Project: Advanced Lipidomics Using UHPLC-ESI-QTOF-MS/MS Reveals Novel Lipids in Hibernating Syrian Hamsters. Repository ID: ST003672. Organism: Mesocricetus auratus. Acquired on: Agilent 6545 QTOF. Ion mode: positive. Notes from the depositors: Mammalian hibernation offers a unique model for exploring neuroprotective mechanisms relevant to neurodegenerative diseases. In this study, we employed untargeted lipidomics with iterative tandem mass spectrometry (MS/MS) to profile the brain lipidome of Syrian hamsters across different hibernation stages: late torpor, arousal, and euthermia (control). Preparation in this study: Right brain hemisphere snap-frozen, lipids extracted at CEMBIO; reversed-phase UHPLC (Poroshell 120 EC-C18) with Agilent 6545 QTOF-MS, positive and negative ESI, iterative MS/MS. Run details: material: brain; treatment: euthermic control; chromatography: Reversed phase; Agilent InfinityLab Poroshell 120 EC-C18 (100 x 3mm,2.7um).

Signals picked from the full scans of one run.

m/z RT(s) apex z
832.548 376 9.8e2 1
852.478 376 8.9e2 1
748.527 377 2.3e3 1
826.594 377 1.9e3 1
804.554 378 4.6e3 1
441.384 379 1.7e3 -
858.509 379 1.1e3 -
744.554 379 9.5e2 -
760.549 380 1.4e3 -
754.537 380 1.2e3 1
878.492 380 8.2e2 -
130.159 381 5.5e3 -
834.527 381 5.5e3 1
564.429 381 2.6e3 1
605.455 382 5.6e3 -
856.509 382 1.6e3 1
569.383 382 1.2e3 -
717.575 382 9.8e2 1
814.558 382 8.9e2 -
862.634 382 8.2e2 1
766.580 383 6.1e3 1
868.518 383 3.8e3 1
731.543 383 1.4e3 -
950.521 383 9.5e2 -
819.513 383 9.4e2 1
840.655 383 9.4e2 1
797.531 383 8.9e2 -
772.527 383 8.0e2 -
764.521 384 1.4e3 -
699.552 384 1.1e3 -
784.511 385 3.7e3 1
494.566 385 2.9e3 1
721.585 386 6.5e3 1
806.494 387 1.1e3 1
743.567 387 9.8e2 -
384.361 387 8.9e2 -
762.507 388 2.7e3 1
760.510 388 1.3e3 -
250.143 388 7.7e2 -
730.538 389 3.0e3 -
